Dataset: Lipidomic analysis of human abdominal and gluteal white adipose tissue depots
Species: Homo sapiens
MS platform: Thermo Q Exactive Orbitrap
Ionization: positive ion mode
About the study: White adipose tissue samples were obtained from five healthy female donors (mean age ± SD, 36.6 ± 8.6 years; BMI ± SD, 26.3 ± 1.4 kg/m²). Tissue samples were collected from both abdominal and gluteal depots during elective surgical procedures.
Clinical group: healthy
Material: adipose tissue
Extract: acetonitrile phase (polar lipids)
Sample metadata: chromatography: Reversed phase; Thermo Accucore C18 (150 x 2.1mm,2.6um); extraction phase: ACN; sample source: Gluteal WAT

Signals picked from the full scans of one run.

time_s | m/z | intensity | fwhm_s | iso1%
812 | 596.611 | 1.7e5 | 14 | -
812 | 818.191 | 1.6e5 | 16 | 70
812 | 698.594 | 1.3e5 | 108 | 51
812 | 756.637 | 1.1e5 | 24 | -
815 | 638.574 | 4.8e5 | 14 | 43
815 | 643.529 | 4.5e5 | 14 | 45
815 | 459.303 | 6.8e4 | 57 | -
815 | 401.219 | 6.2e4 | 27 | -
815 | 492.886 | 5.8e4 | 57 | -
817 | 1108.775 | 4.0e5 | 13 | 59
817 | 1130.757 | 1.5e5 | 11 | 66
817 | 662.573 | 1.0e5 | 11 | -
820 | 780.592 | 3.4e5 | 14 | 43
820 | 962.724 | 2.4e5 | 11 | 59
820 | 577.520 | 9.3e4 | 11 | -
820 | 497.426 | 6.2e4 | 73 | -
823 | 752.558 | 5.0e5 | 13 | 48
823 | 774.541 | 2.6e5 | 16 | 49
823 | 795.639 | 2.0e5 | 19 | -
823 | 805.681 | 8.2e4 | 11 | -
823 | 551.504 | 6.0e4 | 75 | -
823 | 298.246 | 5.6e4 | 19 | -
823 | 300.218 | 5.0e4 | 32 | -
826 | 821.653 | 2.9e5 | 24 | 53
826 | 350.988 | 4.8e4 | 27 | -
828 | 591.498 | 2.9e5 | 13 | -
828 | 654.569 | 1.8e5 | 46 | 46
828 | 659.523 | 1.1e5 | 22 | -
828 | 657.588 | 6.9e4 | 13 | -
828 | 375.323 | 6.1e4 | 172 | -
828 | 640.836 | 5.9e4 | 24 | -
831 | 628.553 | 4.4e5 | 27 | 39
831 | 633.509 | 3.1e5 | 22 | 41
831 | 774.633 | 1.2e5 | 24 | 76
831 | 659.484 | 8.2e4 | 212 | -
831 | 505.391 | 6.2e4 | 33 | -
831 | 371.328 | 6.1e4 | 132 | -
831 | 593.945 | 6.1e4 | 22 | -
834 | 996.312 | 2.9e5 | 11 | 87
834 | 725.470 | 8.4e4 | 266 | -
834 | 483.343 | 6.8e4 | 193 | -
834 | 408.920 | 6.4e4 | 410 | -
834 | 257.100 | 6.1e4 | 167 | -
834 | 362.291 | 5.2e4 | 22 | -
836 | 483.648 | 1.3e5 | 358 | -
836 | 971.645 | 7.5e4 | 11 | -
836 | 314.278 | 5.6e4 | 43 | -
839 | 903.656 | 2.0e5 | 16 | 51
839 | 748.622 | 1.5e5 | 30 | 54
839 | 360.151 | 6.3e4 | 38 | -
839 | 291.195 | 5.5e4 | 22 | -
839 | 301.901 | 5.4e4 | 30 | -
839 | 341.233 | 5.1e4 | 24 | -
842 | 946.724 | 3.5e5 | 14 | 57
842 | 646.615 | 2.9e5 | 14 | -
842 | 668.597 | 2.8e5 | 11 | -
842 | 358.855 | 1.0e5 | 403 | -
842 | 726.626 | 8.4e4 | 121 | -
842 | 816.570 | 8.2e4 | 555 | -
842 | 374.064 | 6.0e4 | 60 | -
842 | 453.863 | 6.0e4 | 30 | -
842 | 787.842 | 5.8e4 | 19 | -
844 | 970.729 | 4.7e5 | 13 | 65
844 | 828.812 | 5.5e4 | 19 | -
844 | 295.212 | 5.3e4 | 19 | -
847 | 920.714 | 1.8e5 | 14 | -
847 | 792.673 | 1.1e5 | 14 | -
847 | 623.305 | 5.5e4 | 27 | -
850 | 797.628 | 1.2e5 | 27 | -
850 | 682.807 | 5.8e4 | 30 | -
850 | 505.391 | 5.7e4 | 14 | -
850 | 475.311 | 4.7e4 | 19 | -
853 | 816.649 | 2.0e5 | 33 | 61
853 | 436.872 | 1.5e5 | 494 | -
853 | 615.959 | 5.2e4 | 11 | -
855 | 766.656 | 1.2e5 | 25 | -
855 | 483.982 | 1.2e5 | 384 | 44
858 | 827.702 | 4.8e5 | 19 | 56
858 | 365.106 | 2.9e5 | 937 | -
861 | 290.867 | 1.1e5 | 422 | -
861 | 740.641 | 1.0e5 | 24 | -
861 | 774.604 | 9.5e4 | 14 | -
861 | 341.233 | 6.2e4 | 318 | -
861 | 421.336 | 5.3e4 | 24 | -
864 | 701.411 | 1.9e5 | 19 | -
864 | 945.627 | 1.8e5 | 19 | 48
864 | 787.746 | 1.7e5 | 19 | 48
864 | 681.421 | 1.3e5 | 16 | -
864 | 787.731 | 1.1e5 | 13 | -
864 | 516.392 | 6.2e4 | 220 | -
864 | 373.296 | 5.8e4 | 16 | -
864 | 283.227 | 5.7e4 | 27 | -
864 | 356.389 | 5.1e4 | 83 | -
864 | 553.392 | 5.0e4 | 30 | -
866 | 877.640 | 4.2e5 | 19 | 57
866 | 894.631 | 1.2e5 | 21 | -
866 | 867.610 | 9.1e4 | 16 | -
866 | 1013.614 | 8.9e4 | 13 | -
866 | 370.296 | 7.6e4 | 1216 | -
866 | 453.399 | 5.5e4 | 25 | -
866 | 340.394 | 5.0e4 | 46 | -
869 | 620.599 | 2.7e5 | 11 | -
869 | 642.583 | 2.2e5 | 11 | -
869 | 502.411 | 6.5e4 | 274 | -
877 | 784.668 | 3.3e5 | 13 | -
877 | 806.650 | 2.4e5 | 13 | 43
877 | 782.585 | 1.8e5 | 11 | -
877 | 615.959 | 6.5e4 | 61 | -
877 | 670.563 | 4.7e4 | 32 | -
879 | 385.179 | 1.1e5 | 946 | -
879 | 541.452 | 5.1e4 | 26 | -
882 | 550.419 | 6.6e4 | 91 | -
885 | 964.740 | 1.7e5 | 11 | -
885 | 878.702 | 6.6e4 | 19 | -
885 | 878.746 | 4.9e4 | 13 | -
887 | 724.968 | 8.9e4 | 360 | -
887 | 623.306 | 5.8e4 | 128 | -
890 | 1071.332 | 1.3e5 | 11 | -
890 | 616.386 | 7.2e4 | 64 | -
890 | 453.862 | 5.3e4 | 37 | -
890 | 298.246 | 5.3e4 | 67 | -
890 | 613.561 | 4.9e4 | 99 | -
893 | 1136.807 | 2.2e5 | 13 | -
893 | 390.323 | 6.7e4 | 225 | -
893 | 563.823 | 5.0e4 | 27 | -
895 | 363.229 | 5.5e4 | 37 | -
895 | 640.836 | 5.5e4 | 34 | -
898 | 593.945 | 6.0e4 | 77 | -
901 | 474.942 | 5.9e4 | 51 | -
901 | 271.190 | 5.0e4 | 195 | -
903 | 758.608 | 6.7e4 | 19 | -
903 | 812.672 | 5.5e4 | 21 | -
903 | 575.127 | 5.1e4 | 16 | -
906 | 638.658 | 5.0e5 | 13 | 41
906 | 631.556 | 1.2e5 | 11 | -
906 | 661.540 | 1.1e5 | 37 | -
906 | 657.587 | 9.8e4 | 83 | -
906 | 505.391 | 5.0e4 | 99 | -
909 | 823.668 | 4.9e5 | 27 | 57
909 | 891.656 | 9.7e4 | 21 | -
909 | 372.067 | 6.7e4 | 236 | -
909 | 252.051 | 5.6e4 | 174 | -
911 | 592.543 | 5.6e4 | 96 | -
911 | 475.311 | 4.9e4 | 19 | -
914 | 665.552 | 1.6e5 | 11 | -
917 | 619.529 | 2.1e5 | 13 | -
917 | 614.574 | 9.1e4 | 11 | -
917 | 360.151 | 6.0e4 | 174 | -
919 | 974.753 | 8.2e4 | 11 | -
919 | 365.278 | 5.7e4 | 24 | -
919 | 893.801 | 5.5e4 | 32 | -
922 | 648.631 | 1.1e5 | 27 | -
925 | 713.571 | 7.3e4 | 11 | -
925 | 484.317 | 6.4e4 | 27 | -
927 | 708.615 | 1.1e5 | 21 | -
930 | 616.051 | 6.7e4 | 134 | -
930 | 328.012 | 6.2e4 | 112 | -
933 | 537.573 | 1.8e5 | 13 | -
933 | 682.600 | 1.6e5 | 67 | 46
933 | 687.556 | 8.6e4 | 35 | -
933 | 358.151 | 7.0e4 | 785 | -
933 | 549.919 | 4.7e4 | 21 | -
935 | 532.883 | 5.4e4 | 32 | -
935 | 351.579 | 4.9e4 | 27 | -
935 | 453.167 | 4.7e4 | 16 | -
941 | 773.625 | 6.3e4 | 27 | -
941 | 538.541 | 6.2e4 | 29 | -
941 | 627.238 | 4.4e4 | 19 | -
943 | 656.584 | 2.2e5 | 75 | -
943 | 787.540 | 1.9e5 | 13 | -
943 | 782.585 | 1.6e5 | 11 | -
943 | 692.657 | 1.0e5 | 11 | -
943 | 307.191 | 4.9e4 | 126 | -
946 | 648.631 | 2.1e5 | 13 | -
946 | 476.308 | 4.7e4 | 35 | -
949 | 644.597 | 1.4e5 | 11 | -
949 | 622.615 | 1.4e5 | 11 | -
949 | 631.810 | 5.9e4 | 153 | -
949 | 640.836 | 5.1e4 | 46 | -
951 | 905.670 | 1.2e5 | 22 | 65
951 | 372.167 | 5.8e4 | 155 | -
951 | 402.359 | 4.7e4 | 51 | -
954 | 812.702 | 1.1e5 | 11 | -
954 | 521.993 | 7.8e4 | 35 | -
954 | 298.246 | 5.6e4 | 238 | -
954 | 341.270 | 4.7e4 | 19 | -
957 | 295.213 | 5.2e4 | 110 | -
957 | 683.603 | 5.1e4 | 22 | -
957 | 409.273 | 4.9e4 | 99 | -
957 | 400.183 | 4.3e4 | 24 | -
960 | 362.291 | 5.7e4 | 112 | -
960 | 356.389 | 5.1e4 | 27 | -
960 | 255.196 | 4.8e4 | 21 | -
960 | 325.238 | 4.5e4 | 30 | -
962 | 453.167 | 4.3e4 | 11 | -
968 | 578.375 | 7.2e4 | 21 | -
968 | 389.255 | 5.9e4 | 27 | -
968 | 745.596 | 4.2e4 | 21 | -
970 | 829.718 | 2.4e5 | 46 | 54
970 | 684.805 | 4.6e4 | 40 | -
970 | 294.241 | 4.3e4 | 16 | -
973 | 374.064 | 6.2e4 | 249 | -
973 | 363.294 | 5.4e4 | 105 | -
973 | 427.246 | 4.7e4 | 27 | -
976 | 479.107 | 4.9e4 | 97 | -
976 | 562.820 | 4.2e4 | 27 | -
978 | 773.548 | 5.9e4 | 134 | -
978 | 567.893 | 4.9e4 | 40 | -
978 | 541.452 | 4.8e4 | 16 | -
978 | 754.620 | 4.3e4 | 29 | -
981 | 616.386 | 5.8e4 | 78 | -
984 | 484.317 | 5.1e4 | 27 | -
984 | 396.908 | 5.1e4 | 115 | -
984 | 363.229 | 4.6e4 | 30 | -
986 | 476.309 | 5.5e4 | 35 | -
986 | 507.861 | 5.4e4 | 88 | -
986 | 762.663 | 5.4e4 | 24 | -
986 | 896.798 | 4.5e4 | 16 | -
992 | 684.615 | 1.3e5 | 59 | 58
992 | 689.571 | 9.3e4 | 35 | -
992 | 576.537 | 5.1e4 | 38 | -
992 | 726.626 | 4.7e4 | 30 | -
994 | 736.647 | 1.3e5 | 27 | -
994 | 741.603 | 1.1e5 | 27 | -
994 | 328.257 | 4.9e4 | 24 | -
997 | 710.631 | 1.6e5 | 30 | 43
997 | 647.560 | 1.6e5 | 13 | -
997 | 715.587 | 1.1e5 | 27 | -
997 | 333.335 | 5.0e4 | 43 | -
997 | 593.945 | 4.7e4 | 13 | -
997 | 281.212 | 4.6e4 | 24 | -
997 | 852.798 | 4.5e4 | 46 | -
997 | 340.395 | 4.4e4 | 13 | -
1000 | 445.637 | 6.5e4 | 56 | 98
1000 | 532.883 | 5.3e4 | 48 | -
1000 | 659.516 | 4.5e4 | 16 | -
1003 | 538.540 | 4.7e4 | 16 | -
1003 | 613.561 | 4.4e4 | 16 | -
1005 | 300.218 | 5.3e4 | 56 | -
1005 | 415.107 | 5.2e4 | 75 | -
1005 | 575.127 | 4.5e4 | 22 | -
1008 | 356.290 | 4.4e4 | 24 | -
1013 | 284.962 | 5.7e4 | 99 | -
1013 | 505.391 | 5.2e4 | 27 | -
1013 | 255.196 | 5.2e4 | 54 | -
1013 | 541.452 | 5.0e4 | 16 | -
1016 | 565.604 | 2.3e5 | 14 | -
1016 | 571.933 | 6.3e4 | 22 | -
1016 | 906.777 | 6.0e4 | 54 | -
1019 | 402.359 | 5.4e4 | 24 | -
1019 | 284.994 | 4.8e4 | 48 | -
1021 | 650.646 | 1.3e5 | 11 | -
1021 | 825.775 | 5.9e4 | 67 | -
1021 | 470.334 | 5.4e4 | 155 | -
1024 | 737.575 | 1.8e5 | 11 | -
1024 | 732.618 | 1.4e5 | 13 | -
1024 | 457.275 | 5.3e4 | 73 | -
1027 | 724.646 | 5.9e4 | 30 | -
1027 | 269.175 | 5.7e4 | 113 | -
1027 | 575.849 | 5.1e4 | 62 | -
1029 | 862.752 | 5.9e4 | 110 | -
1029 | 698.629 | 5.5e4 | 32 | -
1029 | 761.222 | 5.5e4 | 67 | -
1029 | 754.620 | 4.0e4 | 24 | -
1032 | 744.654 | 6.2e4 | 11 | -
1032 | 453.167 | 5.7e4 | 43 | -
1035 | 537.537 | 3.2e5 | 16 | 35
1035 | 446.349 | 4.7e4 | 67 | -
1037 | 538.399 | 4.8e4 | 24 | -
1040 | 659.515 | 5.6e4 | 40 | -
1040 | 908.792 | 5.5e4 | 11 | -
1045 | 895.741 | 4.7e4 | 16 | -
1045 | 640.835 | 4.5e4 | 29 | -
1048 | 743.617 | 1.5e5 | 32 | 39
1048 | 893.801 | 6.9e4 | 110 | -
1048 | 852.799 | 4.6e4 | 16 | -
1048 | 638.310 | 4.4e4 | 29 | -
1051 | 790.694 | 1.7e5 | 35 | 58
1051 | 795.649 | 1.7e5 | 35 | 53
1051 | 505.391 | 5.7e4 | 16 | -
1051 | 891.786 | 5.4e4 | 91 | -
1051 | 264.929 | 5.2e4 | 29 | -
1053 | 483.343 | 5.6e4 | 99 | -
1056 | 769.633 | 1.8e5 | 32 | 48
1056 | 712.646 | 1.7e5 | 27 | 49
1056 | 717.602 | 1.1e5 | 27 | -
1056 | 445.637 | 6.7e4 | 64 | -
1056 | 582.864 | 5.2e4 | 35 | -
1056 | 356.389 | 5.0e4 | 118 | -
1056 | 362.291 | 4.7e4 | 113 | -
1059 | 738.662 | 1.7e5 | 35 | 45
1059 | 821.665 | 1.7e5 | 24 | 52
1059 | 817.712 | 1.6e5 | 32 | -
1059 | 429.844 | 5.4e4 | 51 | -
1062 | 764.678 | 2.1e5 | 32 | 58
1064 | 371.885 | 5.1e4 | 51 | -
1064 | 672.527 | 4.9e4 | 24 | -
1067 | 415.107 | 5.4e4 | 38 | -
1067 | 360.151 | 4.9e4 | 48 | -
1067 | 363.294 | 4.6e4 | 40 | -
1070 | 319.225 | 4.7e4 | 24 | -
1072 | 1128.319 | 4.7e5 | 11 | 104
1072 | 868.742 | 1.1e5 | 21 | -
1072 | 873.696 | 9.0e4 | 46 | -
1072 | 578.041 | 8.3e4 | 174 | 104
1072 | 726.662 | 7.7e4 | 30 | -
1072 | 877.806 | 5.2e4 | 67 | -
1072 | 761.222 | 4.9e4 | 75 | -
1075 | 842.726 | 1.1e5 | 35 | -
1075 | 847.680 | 9.7e4 | 32 | -
1078 | 752.678 | 1.1e5 | 35 | -
1078 | 757.634 | 9.3e4 | 35 | -
1078 | 261.093 | 5.5e4 | 72 | -
1078 | 505.391 | 5.2e4 | 21 | -
1078 | 643.836 | 4.5e4 | 21 | -
1080 | 899.712 | 1.1e5 | 13 | 59
1080 | 845.801 | 4.9e4 | 99 | -
1083 | 894.755 | 1.2e5 | 30 | 56
1083 | 251.164 | 4.8e4 | 38 | -
1086 | 731.618 | 5.2e4 | 27 | -
1086 | 409.272 | 4.8e4 | 19 | -
1086 | 333.335 | 4.6e4 | 24 | -
1088 | 392.266 | 5.0e4 | 37 | -
1088 | 752.792 | 4.8e4 | 30 | -
1088 | 335.221 | 4.5e4 | 22 | -
1088 | 699.797 | 4.3e4 | 43 | -
1094 | 582.864 | 4.6e4 | 16 | -
1094 | 825.775 | 4.3e4 | 22 | -
1097 | 284.994 | 4.9e4 | 35 | -
1097 | 687.203 | 4.5e4 | 22 | -
1099 | 778.693 | 1.3e5 | 35 | 53
1099 | 783.649 | 1.1e5 | 35 | -
1099 | 453.167 | 4.5e4 | 38 | -
1102 | 809.666 | 7.2e4 | 19 | -
1104 | 445.972 | 6.8e4 | 43 | -
1104 | 804.710 | 6.8e4 | 21 | -
1107 | 372.067 | 4.6e4 | 19 | -
1110 | 541.452 | 5.4e4 | 136 | -
1110 | 294.241 | 4.7e4 | 29 | -
1112 | 878.746 | 6.5e4 | 236 | -
1115 | 849.696 | 5.1e5 | 35 | 56
1115 | 771.649 | 3.7e5 | 29 | 49
1115 | 839.654 | 1.6e5 | 21 | 60
1115 | 865.670 | 1.1e5 | 32 | 55
1115 | 920.769 | 7.2e4 | 16 | -
1115 | 601.524 | 5.7e4 | 254 | -
1115 | 896.799 | 5.5e4 | 13 | -
1115 | 526.865 | 5.4e4 | 32 | -
1115 | 532.883 | 5.0e4 | 102 | -
1115 | 613.561 | 4.7e4 | 46 | -
1115 | 683.602 | 4.6e4 | 29 | -
1118 | 766.693 | 4.2e5 | 27 | 61
1118 | 925.726 | 5.9e4 | 27 | -
1118 | 360.151 | 5.2e4 | 53 | -
1118 | 583.379 | 4.6e4 | 11 | -
1120 | 507.139 | 9.4e4 | 826 | -
1120 | 575.849 | 5.9e4 | 61 | -
1120 | 483.343 | 5.6e4 | 16 | -
1120 | 446.349 | 5.0e4 | 27 | -
1120 | 270.316 | 4.6e4 | 24 | -
1120 | 488.957 | 4.6e4 | 43 | -
1120 | 307.190 | 4.3e4 | 40 | -
1123 | 797.665 | 5.2e5 | 35 | 47
1123 | 813.639 | 9.0e4 | 27 | -
1123 | 922.772 | 7.0e4 | 29 | -
1123 | 877.806 | 7.0e4 | 16 | -
1123 | 582.864 | 5.0e4 | 16 | -
1123 | 575.126 | 4.8e4 | 16 | -
1126 | 875.712 | 4.6e5 | 37 | 64
1126 | 740.678 | 2.5e5 | 16 | 52
1126 | 745.633 | 1.9e5 | 19 | 54
1126 | 891.685 | 1.1e5 | 21 | 56
1126 | 319.225 | 4.7e4 | 48 | -
1128 | 699.797 | 4.9e4 | 35 | -
1128 | 271.190 | 4.8e4 | 83 | -
1128 | 356.389 | 4.6e4 | 19 | -
1131 | 637.469 | 6.2e4 | 13 | -
1131 | 255.196 | 5.8e4 | 80 | -
1131 | 426.219 | 5.1e4 | 67 | -
1131 | 372.167 | 5.0e4 | 144 | -
1134 | 901.727 | 4.7e5 | 21 | 67
1134 | 917.701 | 1.2e5 | 19 | 58
1134 | 659.483 | 6.5e4 | 53 | -
1134 | 476.330 | 5.2e4 | 32 | -
1136 | 445.637 | 7.3e4 | 29 | -
1139 | 899.713 | 7.6e4 | 21 | -
1139 | 894.757 | 6.7e4 | 19 | -
1139 | 429.844 | 5.7e4 | 64 | -
1139 | 788.674 | 5.6e4 | 37 | -
1142 | 755.696 | 8.1e4 | 35 | -
1142 | 760.651 | 6.2e4 | 16 | -
1142 | 504.321 | 5.0e4 | 27 | -
1147 | 920.772 | 1.5e5 | 13 | -
1147 | 925.727 | 1.0e5 | 11 | -
1147 | 516.392 | 6.3e4 | 109 | -
1147 | 657.587 | 5.4e4 | 35 | -
1147 | 362.291 | 5.0e4 | 24 | -
1147 | 527.405 | 4.9e4 | 21 | -
1147 | 532.883 | 4.8e4 | 27 | -
1147 | 307.191 | 4.7e4 | 19 | -
